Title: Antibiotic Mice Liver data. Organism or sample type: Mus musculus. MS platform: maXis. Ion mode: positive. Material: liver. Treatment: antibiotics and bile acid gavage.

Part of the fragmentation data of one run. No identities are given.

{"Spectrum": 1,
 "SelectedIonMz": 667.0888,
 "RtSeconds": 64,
 "MZ": [136.0586, 153.0390, 202.0740, 317.1422, 416.9812, 443.9469, 477.9862, 490.7379, 621.9235, 622.0294, 623.0327, 624.0435],
 "i": [255, 53, 42, 41, 39, 42, 65, 46, 39, 999, 186, 105]}

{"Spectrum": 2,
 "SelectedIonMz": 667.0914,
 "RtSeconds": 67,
 "MZ": [133.0406, 136.0628, 145.0491, 164.0663, 245.9383, 307.0599, 508.0056, 539.7464, 540.0085, 621.8984, 621.9410, 622.0309, 623.0339],
 "i": [44, 145, 42, 74, 51, 52, 105, 47, 91, 45, 51, 999, 225]}

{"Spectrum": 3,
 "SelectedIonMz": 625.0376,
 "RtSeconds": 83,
 "MZ": [393.9687, 475.9911, 477.9901, 540.0045, 558.0120, 622.0292, 623.0332],
 "i": [31, 32, 58, 132, 30, 999, 265]}

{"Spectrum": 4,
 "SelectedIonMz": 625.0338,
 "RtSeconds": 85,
 "MZ": [393.9713, 475.9909, 477.9881, 540.0078, 541.0114, 558.0162, 622.0301, 623.0319],
 "i": [40, 40, 64, 164, 39, 43, 999, 279]}

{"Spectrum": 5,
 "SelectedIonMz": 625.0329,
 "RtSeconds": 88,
 "MZ": [393.9710, 475.9980, 477.9887, 540.0076, 558.0144, 622.0292, 623.0312],
 "i": [38, 47, 60, 128, 43, 999, 251]}

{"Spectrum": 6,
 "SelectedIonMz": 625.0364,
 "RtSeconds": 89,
 "MZ": [393.9686, 455.9859, 475.9894, 477.9920, 540.0054, 541.0063, 558.0171, 622.0275, 623.0303],
 "i": [36, 37, 32, 56, 119, 30, 46, 999, 253]}

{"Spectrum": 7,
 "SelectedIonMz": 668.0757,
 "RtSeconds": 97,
 "MZ": [136.0632, 232.0871, 330.0608, 370.9167, 411.0271, 428.0286, 480.9658, 507.9923, 509.0097, 540.0189, 558.0278, 621.9311, 622.0299, 623.0334],
 "i": [182, 106, 44, 43, 44, 40, 48, 73, 40, 67, 52, 46, 999, 159]}

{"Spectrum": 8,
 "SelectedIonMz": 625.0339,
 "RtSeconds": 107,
 "MZ": [393.9717, 413.9751, 455.9865, 475.9915, 477.9871, 540.0078, 541.0107, 558.0162, 622.0292, 623.0313],
 "i": [36, 36, 30, 34, 74, 194, 53, 58, 999, 280]}

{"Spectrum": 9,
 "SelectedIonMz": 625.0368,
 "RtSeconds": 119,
 "MZ": [393.9691, 455.9855, 475.9943, 477.9885, 540.0065, 558.0151, 622.0291, 623.0325],
 "i": [32, 30, 31, 55, 136, 44, 999, 257]}

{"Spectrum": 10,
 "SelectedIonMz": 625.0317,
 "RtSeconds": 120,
 "MZ": [455.9849, 475.9987, 477.9851, 540.0051, 541.0079, 558.0175, 622.0275, 623.0312],
 "i": [34, 33, 77, 145, 34, 52, 999, 266]}

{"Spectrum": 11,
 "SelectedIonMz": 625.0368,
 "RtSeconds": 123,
 "MZ": [393.9711, 455.9857, 475.9938, 477.9893, 540.0059, 541.0123, 558.0162, 622.0292, 623.0308],
 "i": [31, 32, 40, 72, 202, 34, 42, 999, 272]}

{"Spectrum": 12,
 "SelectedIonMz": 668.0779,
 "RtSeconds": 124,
 "MZ": [97.0148, 136.0618, 410.0371, 425.8536, 428.0403, 475.4981, 489.9803, 507.9995, 540.0038, 558.0153, 604.0134, 621.9496, 622.0257, 623.0342],
 "i": [50, 969, 55, 46, 102, 71, 43, 174, 86, 48, 80, 57, 999, 195]}

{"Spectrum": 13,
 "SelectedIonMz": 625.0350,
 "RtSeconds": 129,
 "MZ": [393.9707, 455.9829, 475.9957, 477.9881, 540.0054, 558.0137, 622.0289, 623.0309],
 "i": [30, 38, 37, 54, 160, 43, 999, 252]}

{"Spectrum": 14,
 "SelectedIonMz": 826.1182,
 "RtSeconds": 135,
 "MZ": [188.0702, 189.0730, 205.0977, 206.1005, 621.9479, 622.0295, 623.0335],
 "i": [570, 76, 176, 33, 54, 999, 140]}

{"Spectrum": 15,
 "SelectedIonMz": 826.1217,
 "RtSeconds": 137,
 "MZ": [146.0571, 188.0692, 189.0726, 205.0960, 622.0285, 623.0301],
 "i": [43, 503, 90, 217, 999, 94]}

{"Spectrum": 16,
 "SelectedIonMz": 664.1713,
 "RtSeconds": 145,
 "MZ": [177.0317, 231.0434, 259.1109, 261.1267, 293.0974, 437.1518, 438.1540, 439.1513, 491.1608, 535.1298, 566.1946, 567.1960, 568.1951, 664.1722],
 "i": [157, 91, 100, 104, 331, 999, 194, 91, 82, 78, 803, 216, 115, 124]}

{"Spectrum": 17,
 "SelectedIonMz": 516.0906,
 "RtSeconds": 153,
 "MZ": [97.0294, 99.0892, 136.0370, 136.0612, 137.0616, 195.1258, 211.1465, 346.1291, 348.0728, 356.9154, 429.0196, 447.0211, 502.0775, 503.0750],
 "i": [44, 45, 54, 999, 186, 41, 42, 40, 47, 42, 127, 61, 73, 58]}

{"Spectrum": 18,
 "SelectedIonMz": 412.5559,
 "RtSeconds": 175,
 "MZ": [110.0701, 136.0615, 144.0723, 175.1197, 183.1535, 190.9651, 213.0876, 235.1055, 315.0924, 325.1854, 348.0751, 359.0661, 379.0187, 397.0185],
 "i": [110, 999, 81, 69, 57, 107, 59, 65, 56, 67, 85, 74, 60, 92]}

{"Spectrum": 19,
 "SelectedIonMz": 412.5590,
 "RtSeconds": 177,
 "MZ": [110.0633, 136.0374, 136.0613, 137.0645, 156.0819, 169.0968, 195.1021, 232.9869, 239.1481, 323.0422, 348.0680, 359.0664, 397.0240, 397.0820],
 "i": [41, 88, 999, 105, 56, 52, 48, 53, 40, 54, 65, 41, 83, 44]}

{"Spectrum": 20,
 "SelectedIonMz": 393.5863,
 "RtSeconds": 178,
 "MZ": [136.0611, 137.0629, 232.0827, 243.0873, 341.1221, 359.1317],
 "i": [999, 73, 55, 144, 106, 52]}

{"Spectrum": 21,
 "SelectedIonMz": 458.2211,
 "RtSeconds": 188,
 "MZ": [84.0822, 110.0693, 115.0872, 127.0893, 129.1024, 143.1212, 158.0880, 164.0317, 175.1209, 182.0829, 226.0607, 228.1744, 271.1724, 381.1781],
 "i": [766, 714, 502, 677, 698, 571, 428, 439, 714, 455, 433, 465, 999, 439]}

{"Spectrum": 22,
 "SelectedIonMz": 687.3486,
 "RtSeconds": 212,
 "MZ": [129.1012, 169.1018, 186.1025, 211.1459, 213.1134, 215.1383, 229.1172, 231.0965, 456.2155, 568.6371, 585.2590, 684.2808, 684.3549, 687.3514],
 "i": [111, 54, 46, 52, 60, 62, 44, 58, 51, 47, 46, 52, 69, 999]}

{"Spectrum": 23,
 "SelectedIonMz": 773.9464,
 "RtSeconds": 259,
 "MZ": [126.0218, 462.2664, 463.2683, 480.2771, 481.2806, 482.2782, 498.2877, 499.2886, 516.2970],
 "i": [42, 209, 66, 999, 312, 89, 268, 73, 80]}

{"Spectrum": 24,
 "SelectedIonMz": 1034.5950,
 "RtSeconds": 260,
 "MZ": [462.2662, 463.2699, 480.2766, 481.2802, 482.2792, 498.2873, 499.2921, 516.2978, 1031.5892, 1032.5953],
 "i": [194, 63, 999, 330, 91, 241, 80, 85, 77, 51]}

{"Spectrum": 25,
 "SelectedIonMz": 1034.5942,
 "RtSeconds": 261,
 "MZ": [126.0222, 462.2663, 463.2708, 480.2771, 481.2804, 482.2786, 498.2882, 499.2920, 516.2990, 1031.5923, 1032.5963],
 "i": [34, 214, 69, 999, 315, 96, 241, 92, 60, 69, 46]}

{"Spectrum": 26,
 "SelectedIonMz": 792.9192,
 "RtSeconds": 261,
 "MZ": [126.0220, 450.2732, 462.2669, 463.2757, 480.2159, 480.2764, 481.2860, 482.2804, 498.2589, 498.2901, 499.2964, 516.2914, 538.2754, 554.2537],
 "i": [110, 58, 220, 47, 54, 999, 260, 91, 71, 158, 52, 66, 185, 71]}

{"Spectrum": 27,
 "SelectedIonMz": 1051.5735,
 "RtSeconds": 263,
 "MZ": [204.0853, 463.2660, 480.2760, 481.2854, 498.2946, 499.2948, 516.2888, 518.2961, 533.3328, 538.2881, 539.2776, 1031.5913, 1032.6047, 1033.6023],
 "i": [151, 131, 999, 290, 329, 160, 301, 149, 204, 383, 155, 711, 276, 134]}

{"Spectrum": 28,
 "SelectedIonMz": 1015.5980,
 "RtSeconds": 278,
 "MZ": [337.2523, 462.2667, 463.2714, 464.2749, 480.2754, 481.2825, 482.2887, 498.2888, 499.2904, 500.2863, 516.3019, 517.2941, 518.2923, 1015.6027],
 "i": [113, 999, 296, 226, 875, 265, 88, 734, 172, 82, 414, 116, 62, 56]}

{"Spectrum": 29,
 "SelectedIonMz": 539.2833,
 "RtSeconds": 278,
 "MZ": [148.0025, 209.1354, 337.2479, 359.2372, 395.2514, 396.2629, 413.2615, 414.2675, 484.2497, 485.2506, 502.2642, 503.2665, 520.2667, 537.2278],
 "i": [999, 82, 76, 113, 194, 114, 259, 119, 285, 187, 214, 117, 113, 81]}

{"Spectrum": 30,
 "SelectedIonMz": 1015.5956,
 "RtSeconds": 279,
 "MZ": [337.2564, 462.2104, 462.2675, 463.2704, 464.2716, 480.2775, 481.2834, 482.2949, 498.2930, 499.2982, 500.3000, 516.3041, 517.2925, 1015.6038],
 "i": [85, 68, 999, 196, 114, 689, 236, 57, 519, 185, 36, 361, 115, 50]}
